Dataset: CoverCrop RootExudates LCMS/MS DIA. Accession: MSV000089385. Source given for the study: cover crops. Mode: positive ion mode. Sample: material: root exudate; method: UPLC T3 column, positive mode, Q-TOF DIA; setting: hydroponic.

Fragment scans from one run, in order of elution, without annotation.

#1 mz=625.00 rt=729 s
201.047:7 279.094:7 417.253:6 522.598:100 523.601:37 524.605:6 583.392:85 583.894:53 584.395:19 591.366:10

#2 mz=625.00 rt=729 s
201.048:4 279.094:4 522.598:100 522.830:3 523.602:38 524.605:6 583.393:45 583.894:28 584.395:10 591.366:6

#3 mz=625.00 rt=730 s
201.047:3 522.598:100 522.829:4 523.601:37 524.604:6 583.392:30 583.894:20 584.395:7 591.367:4 606.396:4

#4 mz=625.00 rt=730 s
522.598:100 522.829:4 523.601:38 524.605:7 583.392:27 583.894:17 584.394:7 591.367:3 606.396:6 606.897:3

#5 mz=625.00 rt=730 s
279.094:3 522.598:100 522.829:4 523.601:37 524.605:7 583.392:25 583.894:15 584.392:7 606.395:9 606.896:5

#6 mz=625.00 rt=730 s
522.598:100 523.601:38 524.605:6 583.392:26 583.894:16 584.390:10 584.889:4 606.395:15 606.897:9 607.399:4

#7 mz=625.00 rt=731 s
522.598:100 523.602:38 524.604:6 583.393:30 583.894:18 584.389:14 584.888:7 606.395:24 606.897:15 607.399:6

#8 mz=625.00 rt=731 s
522.598:100 523.602:37 524.605:6 583.393:34 583.895:21 584.387:22 584.886:11 606.395:34 606.898:22 607.399:8

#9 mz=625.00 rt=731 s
522.598:100 523.601:36 583.392:39 583.894:25 584.385:38 584.885:19 585.386:7 606.395:49 606.897:31 607.398:11

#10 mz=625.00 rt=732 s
522.598:100 523.602:37 562.369:16 583.392:48 583.894:29 584.385:59 584.885:32 606.395:56 606.897:35 607.398:13

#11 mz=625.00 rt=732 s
522.599:100 523.602:38 562.369:32 562.872:18 583.393:55 583.894:33 584.385:80 584.885:47 606.396:57 606.898:36

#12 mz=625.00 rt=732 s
522.598:95 523.602:35 562.369:51 562.871:31 583.392:62 583.894:35 584.384:100 584.885:55 606.395:47 606.897:29

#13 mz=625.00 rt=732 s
522.598:88 523.602:32 540.356:23 562.369:75 562.871:44 583.393:62 583.894:38 584.385:100 584.885:54 606.395:33

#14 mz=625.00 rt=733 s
366.279:26 522.598:83 523.602:32 540.356:40 562.369:100 562.871:59 583.392:68 583.894:39 584.384:90 584.885:52

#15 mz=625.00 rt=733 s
366.280:42 522.598:68 540.356:61 540.857:32 562.369:100 562.871:59 583.392:60 583.893:34 584.385:63 584.885:35

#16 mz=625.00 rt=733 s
366.280:61 522.598:68 540.356:83 540.858:50 562.369:100 562.871:55 583.392:64 583.894:37 584.386:47 617.360:31

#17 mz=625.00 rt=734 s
366.280:71 518.343:42 522.598:63 540.356:100 540.857:55 562.369:81 562.872:45 583.392:60 583.895:35 617.362:34

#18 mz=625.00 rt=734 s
242.249:30 366.280:72 518.342:55 518.845:32 522.598:56 540.356:100 540.857:56 562.369:53 583.392:53 583.894:32

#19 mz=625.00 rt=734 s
242.249:36 366.280:71 518.343:86 518.845:47 522.598:61 540.356:100 540.857:56 562.369:34 583.393:61 583.894:33

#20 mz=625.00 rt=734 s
366.280:53 496.330:38 518.343:100 518.845:54 522.598:58 540.356:76 540.858:40 583.393:54 583.894:33 619.377:35

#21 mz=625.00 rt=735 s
366.280:36 496.330:53 496.832:29 518.343:100 518.845:53 522.598:51 540.356:49 583.393:52 583.895:28 619.378:52

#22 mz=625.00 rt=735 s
201.047:39 279.095:37 496.330:86 496.831:46 518.342:100 518.844:50 522.598:64 540.356:36 583.392:53 619.377:86

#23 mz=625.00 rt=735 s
201.047:36 279.094:35 496.330:89 496.832:44 518.344:73 518.845:37 522.598:55 583.393:54 619.377:100 620.381:40

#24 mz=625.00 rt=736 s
201.047:35 366.280:34 474.317:40 496.330:73 496.831:40 518.342:39 522.598:45 583.392:40 619.378:100 620.381:39

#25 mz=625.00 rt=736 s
201.047:40 279.094:42 366.280:54 474.317:57 496.331:73 496.832:35 522.598:54 583.392:42 619.377:100 620.381:39

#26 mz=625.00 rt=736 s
201.047:55 279.095:55 366.280:78 474.317:73 496.330:59 522.598:62 549.488:42 583.391:47 591.364:57 619.378:100

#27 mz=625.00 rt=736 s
201.047:69 279.094:65 366.281:100 474.317:79 496.330:39 522.598:65 549.488:56 583.391:48 591.365:68 619.380:76

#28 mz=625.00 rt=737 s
201.047:66 279.095:68 366.280:100 452.305:42 474.317:68 522.599:69 549.488:57 583.392:52 591.365:73 619.379:54

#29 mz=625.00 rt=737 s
201.047:98 279.094:100 366.280:100 522.598:85 536.614:66 549.488:84 583.392:56 591.366:75 612.412:55 617.361:61

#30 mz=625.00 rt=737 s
100.076:54 201.047:100 279.094:97 366.281:68 522.598:81 536.613:91 549.489:88 583.392:53 612.414:77 617.361:91

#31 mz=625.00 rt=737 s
100.077:52 201.047:99 279.094:100 522.599:75 536.614:93 549.488:90 583.392:47 612.412:87 612.916:55 617.361:98

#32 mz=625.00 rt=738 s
201.047:90 279.094:96 522.598:63 536.613:85 548.615:40 549.487:80 583.390:41 612.411:100 612.914:64 617.362:87

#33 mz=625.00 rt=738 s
100.076:37 201.047:65 279.094:75 522.599:49 536.614:67 549.489:73 583.392:34 612.413:100 612.915:55 617.362:58

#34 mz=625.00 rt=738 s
100.076:31 194.116:31 201.047:67 279.094:72 522.597:41 536.614:54 549.488:65 612.412:100 612.916:67 617.361:37

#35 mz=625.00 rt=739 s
100.076:28 194.116:32 201.047:55 279.095:52 522.598:30 536.614:35 549.489:53 612.414:100 612.916:64 613.418:28

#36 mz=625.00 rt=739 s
100.076:21 194.116:25 201.047:42 279.095:45 522.599:23 536.614:23 549.487:41 612.413:100 612.915:63 613.417:27

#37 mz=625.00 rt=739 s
100.077:17 194.116:16 201.047:36 279.094:38 522.598:19 536.614:15 549.488:34 612.413:100 612.915:64 613.416:26

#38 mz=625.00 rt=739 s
100.076:15 175.016:12 201.047:29 279.094:30 443.336:12 522.598:13 549.488:28 612.413:100 612.915:61 613.417:26

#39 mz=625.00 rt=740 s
100.076:13 201.047:25 279.094:24 443.335:11 485.383:10 522.598:12 549.487:27 612.413:100 612.915:65 613.416:25

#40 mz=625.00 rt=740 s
100.076:11 201.047:26 279.094:26 443.337:9 522.598:11 549.488:25 612.413:100 612.915:68 613.417:27 617.462:13

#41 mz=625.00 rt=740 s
100.076:11 117.091:9 201.047:21 279.094:21 443.334:8 549.488:21 612.413:100 612.915:65 613.418:27 617.460:16

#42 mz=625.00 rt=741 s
100.077:10 201.047:17 279.094:17 443.337:9 445.366:7 549.489:19 612.413:100 612.915:67 613.416:26 617.461:23

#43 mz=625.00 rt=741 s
100.076:8 201.047:15 279.094:15 445.366:10 549.488:16 573.435:10 612.413:100 612.915:66 613.417:24 617.461:28

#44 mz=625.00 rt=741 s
201.047:15 279.094:16 445.365:13 549.489:15 573.435:14 612.413:100 612.915:69 613.417:26 617.461:32 618.463:10

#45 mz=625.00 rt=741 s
201.047:13 279.095:14 445.365:14 549.488:13 573.435:20 612.413:100 612.915:64 613.417:26 617.461:33 618.465:10

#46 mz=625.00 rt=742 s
201.047:13 279.094:13 445.366:14 529.409:13 549.488:13 573.435:26 612.413:100 612.916:66 613.417:25 617.461:31

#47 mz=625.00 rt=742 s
201.047:12 279.094:12 445.365:12 485.382:11 529.409:19 573.435:30 612.413:100 612.915:68 613.417:25 617.461:26

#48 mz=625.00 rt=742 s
279.094:10 445.365:9 485.382:16 529.409:24 549.488:11 573.435:30 612.413:100 612.915:66 613.417:25 617.461:19

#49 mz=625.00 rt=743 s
279.094:9 441.355:12 485.382:23 529.409:29 549.488:10 573.435:27 612.413:100 612.915:67 613.417:26 617.461:11

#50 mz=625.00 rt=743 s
201.047:10 441.355:18 485.382:28 529.408:33 530.412:9 549.488:10 573.435:22 612.413:100 612.915:68 613.417:26

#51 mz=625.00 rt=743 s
279.094:11 397.330:11 441.355:23 485.382:34 529.409:30 550.629:19 573.434:15 612.413:100 612.915:66 613.417:26

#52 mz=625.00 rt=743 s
397.329:13 441.355:29 485.382:37 529.408:27 549.488:11 550.629:77 551.633:31 612.414:100 612.915:64 613.417:24

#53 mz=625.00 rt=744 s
397.328:6 441.355:12 485.382:14 529.409:8 550.629:100 551.633:41 552.635:8 612.413:36 612.916:24 613.417:9

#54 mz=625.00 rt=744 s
397.329:5 441.354:10 471.237:10 485.382:9 550.629:100 551.634:38 552.635:7 612.414:24 612.915:15 613.417:6

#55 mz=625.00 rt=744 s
441.353:3 471.237:9 485.382:3 550.629:100 551.632:42 552.636:6 612.414:8 612.915:5 613.418:2

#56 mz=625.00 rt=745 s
471.237:7 550.629:100 551.633:37 552.637:6 612.413:4 612.915:2

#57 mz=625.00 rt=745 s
471.237:7 550.629:100 551.633:37 552.634:6 612.413:3

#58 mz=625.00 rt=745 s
471.237:7 550.630:100 551.633:37 552.638:7 612.414:3

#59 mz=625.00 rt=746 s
471.237:7 550.630:100 551.633:36 552.637:7 612.413:3

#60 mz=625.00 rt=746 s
256.264:11 471.237:4 550.629:100 551.632:35 552.639:6 612.413:6 612.915:4

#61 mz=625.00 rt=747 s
256.264:20 257.267:4 550.629:100 551.633:33 552.634:6 612.413:10 612.914:6 613.416:2

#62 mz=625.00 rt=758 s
201.047:23 256.264:100 257.267:15 267.000:16 279.094:22 338.343:73 339.347:16 355.071:38 371.102:21 550.629:31

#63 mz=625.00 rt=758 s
201.047:49 256.264:90 267.000:43 279.094:53 338.343:66 355.071:100 356.071:31 371.101:58 550.629:62 617.362:33

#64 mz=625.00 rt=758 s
201.047:50 207.033:31 256.264:29 267.000:43 279.094:46 281.052:29 355.070:100 356.071:33 371.102:56 550.629:50

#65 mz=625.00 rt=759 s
201.047:46 207.033:34 267.000:43 279.094:48 281.052:31 341.019:27 355.070:100 356.071:31 371.102:60 550.629:55

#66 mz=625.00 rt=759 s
201.047:49 207.033:29 267.000:41 279.094:50 281.053:29 341.020:25 355.071:100 356.071:29 371.102:54 550.629:54

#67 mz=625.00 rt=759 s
100.076:35 117.092:30 201.047:66 267.000:41 279.094:69 281.052:30 355.071:100 356.072:31 371.102:60 550.629:73

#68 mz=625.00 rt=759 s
100.076:57 135.117:43 201.047:93 279.095:93 303.305:42 321.316:49 338.343:100 355.071:98 371.102:58 550.630:92

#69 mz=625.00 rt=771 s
100.076:10 133.087:17 177.113:10 201.047:16 279.094:17 312.327:23 598.397:15 620.410:100 620.912:65 621.413:27

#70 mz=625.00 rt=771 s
133.086:12 201.046:10 279.094:11 312.327:9 598.396:18 598.900:12 620.410:100 620.912:65 621.414:25 621.915:7

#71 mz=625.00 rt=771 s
133.086:8 201.047:8 279.094:8 598.396:23 598.899:16 599.401:6 620.410:100 620.912:64 621.414:25 621.915:7

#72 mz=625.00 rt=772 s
133.086:6 201.046:6 279.094:6 598.397:32 598.899:20 599.401:8 620.410:100 620.912:66 621.413:26 621.914:6

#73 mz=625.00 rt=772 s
133.086:6 576.384:7 598.397:44 598.899:29 599.401:10 619.377:7 620.410:100 620.912:66 621.413:25 621.915:6

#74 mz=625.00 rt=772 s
576.385:14 576.886:8 598.397:65 598.899:42 599.401:14 619.377:9 620.410:100 620.912:65 621.413:25 621.916:7

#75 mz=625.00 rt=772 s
133.086:7 576.385:28 576.886:16 598.397:93 598.899:60 599.401:21 619.378:12 620.410:100 620.912:65 621.413:24

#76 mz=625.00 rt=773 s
576.384:40 576.886:26 577.387:10 598.397:100 598.899:63 599.401:23 619.377:11 620.409:73 620.913:47 621.413:18

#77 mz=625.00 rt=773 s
554.371:10 576.384:60 576.885:37 577.386:13 598.396:100 598.898:63 599.400:24 620.408:48 620.911:29 621.412:12

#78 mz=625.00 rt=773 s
554.371:21 554.873:12 576.384:86 576.886:53 577.388:19 598.397:100 598.899:63 599.400:22 620.408:32 620.912:19

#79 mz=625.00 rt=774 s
554.371:34 554.873:20 576.384:100 576.886:63 577.388:23 598.397:78 598.900:50 599.401:19 619.379:10 620.406:18

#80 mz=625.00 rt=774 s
554.371:51 554.873:30 576.384:100 576.886:62 577.388:23 598.397:48 598.899:32 599.401:12 619.377:11 620.400:12

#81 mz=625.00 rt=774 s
532.358:15 554.371:75 554.872:44 555.375:15 576.384:100 576.885:62 577.387:22 598.396:32 598.898:18 619.376:17

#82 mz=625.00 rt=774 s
532.358:29 532.859:17 554.371:100 554.872:58 555.374:19 576.384:88 576.885:52 577.388:19 598.397:19 619.376:23

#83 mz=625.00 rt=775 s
279.093:13 532.358:42 532.859:23 554.370:100 554.872:59 555.374:19 576.384:57 576.885:34 577.387:12 619.377:28

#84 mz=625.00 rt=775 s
201.047:14 532.358:62 532.859:34 554.371:100 554.872:61 555.374:20 576.384:37 576.886:21 619.376:38 620.381:17

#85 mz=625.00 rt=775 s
279.094:21 510.345:21 532.358:93 532.860:55 554.371:100 554.873:59 555.374:21 576.385:24 619.376:66 620.381:28

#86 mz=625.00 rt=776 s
201.047:19 279.094:19 510.344:33 532.358:100 532.859:56 533.361:19 554.370:65 554.872:38 619.375:83 620.380:36

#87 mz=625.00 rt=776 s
201.047:20 279.095:20 510.345:43 510.846:24 532.358:83 532.860:49 554.371:35 554.871:19 619.376:100 620.380:41

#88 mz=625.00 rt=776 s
201.046:19 279.093:18 510.344:46 510.846:25 532.357:58 532.859:34 533.362:11 554.370:14 619.375:100 620.379:42

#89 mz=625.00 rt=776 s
100.076:11 201.046:18 279.094:19 488.332:12 510.344:47 510.847:24 532.357:39 532.860:23 619.376:100 620.379:42

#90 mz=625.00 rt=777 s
100.076:13 201.047:25 279.094:25 488.333:22 510.345:55 510.846:29 532.358:29 532.859:15 619.376:100 620.380:41

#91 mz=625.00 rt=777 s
100.076:18 201.047:31 279.094:33 488.332:37 488.833:18 510.344:56 510.846:31 532.359:19 619.375:100 620.380:41

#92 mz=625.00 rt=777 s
100.076:29 201.047:49 270.280:36 279.093:48 488.331:61 488.834:31 510.344:68 510.845:33 619.376:100 620.380:38

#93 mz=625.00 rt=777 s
100.076:43 201.047:71 270.280:60 279.094:75 352.358:46 488.332:100 488.833:48 510.345:58 619.376:88 620.383:35

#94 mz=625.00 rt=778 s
100.076:50 201.047:90 270.279:57 279.095:86 352.358:48 423.215:41 466.319:42 488.332:100 488.833:49 619.376:65

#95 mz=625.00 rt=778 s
100.076:59 201.047:100 270.280:49 279.094:99 352.357:35 423.216:51 466.318:52 488.332:77 488.834:43 619.378:54

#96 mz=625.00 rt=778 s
100.076:47 201.047:100 279.094:86 281.191:29 413.323:27 423.215:38 443.334:26 466.318:40 488.332:38 619.377:40

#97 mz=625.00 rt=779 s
100.076:56 201.047:100 279.094:95 281.191:40 413.323:34 423.216:50 443.333:40 466.318:55 479.334:36 619.378:47

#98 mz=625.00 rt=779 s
100.076:61 201.047:100 279.094:91 281.191:44 413.324:32 423.215:54 443.334:38 466.319:44 479.336:50 619.376:40

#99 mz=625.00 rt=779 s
100.076:61 133.087:33 201.046:100 279.094:100 281.191:39 413.323:37 423.216:52 443.335:43 479.334:51 619.378:48

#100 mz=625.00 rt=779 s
100.076:67 124.088:33 201.047:93 279.094:100 281.190:40 413.324:33 423.216:58 443.334:40 479.335:41 619.377:57

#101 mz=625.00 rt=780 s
100.076:63 133.086:31 201.047:95 279.094:100 413.324:34 423.215:60 443.334:34 487.362:28 531.439:28 619.377:62

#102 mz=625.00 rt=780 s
100.076:65 117.092:29 124.087:31 133.087:36 201.047:100 279.094:100 423.216:59 443.335:35 619.378:77 620.384:28

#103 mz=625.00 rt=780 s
100.076:67 124.087:29 133.087:34 201.047:96 279.094:100 413.324:30 423.215:61 443.334:36 619.379:76 620.385:33

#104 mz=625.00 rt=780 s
100.076:63 124.087:31 133.086:31 201.046:100 279.094:98 423.215:55 443.334:33 574.386:32 619.378:67 620.384:27

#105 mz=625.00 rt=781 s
100.076:59 124.088:27 133.086:29 201.047:100 250.179:43 279.094:98 423.216:49 443.336:31 574.384:27 619.377:49

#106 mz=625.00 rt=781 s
100.077:65 133.087:38 201.047:98 250.179:72 279.094:100 423.216:57 443.334:34 574.386:34 617.360:46 619.376:55

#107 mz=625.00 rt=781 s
100.076:66 133.087:34 201.047:99 250.178:82 279.094:100 423.216:56 443.336:34 574.385:33 617.362:81 619.377:53

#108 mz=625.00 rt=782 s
100.076:58 133.086:32 201.047:98 250.178:66 279.094:100 423.216:53 443.335:32 617.361:100 618.365:35 619.376:45

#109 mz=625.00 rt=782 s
100.076:41 201.047:70 250.179:44 279.094:71 423.216:40 443.336:25 574.386:24 617.361:100 618.365:39 619.375:36

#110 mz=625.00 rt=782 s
100.076:39 133.086:22 201.047:68 250.178:23 279.094:66 423.216:38 574.386:24 617.361:100 618.365:38 619.373:32

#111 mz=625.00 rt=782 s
100.076:44 201.047:67 211.112:20 279.095:66 423.216:35 443.335:21 574.387:21 617.361:100 618.365:39 619.375:36

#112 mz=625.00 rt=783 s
100.076:49 124.088:25 133.086:27 201.047:77 279.094:78 423.217:47 443.335:28 617.361:100 618.365:41 619.377:41

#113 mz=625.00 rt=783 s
100.076:54 133.087:29 201.047:94 279.094:100 423.216:50 443.335:33 601.468:27 617.360:80 618.365:27 619.376:38

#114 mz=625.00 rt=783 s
100.076:55 133.087:27 201.047:96 279.094:100 423.215:45 443.334:31 574.387:27 601.467:51 617.361:48 619.377:29

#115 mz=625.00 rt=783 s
100.076:63 124.088:30 133.086:31 201.047:100 279.094:99 423.217:52 443.333:34 601.466:90 602.470:28 619.379:26

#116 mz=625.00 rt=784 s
100.076:46 124.087:21 133.086:23 201.047:77 279.094:77 423.216:38 443.334:29 557.440:31 601.466:100 602.468:32

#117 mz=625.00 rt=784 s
100.076:33 117.091:15 133.086:18 201.047:61 279.094:63 423.217:24 443.334:21 557.441:36 601.466:100 602.470:31

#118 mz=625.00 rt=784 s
100.076:29 124.087:13 133.086:13 201.047:44 279.094:46 423.216:20 443.332:18 557.440:44 601.466:100 602.469:31
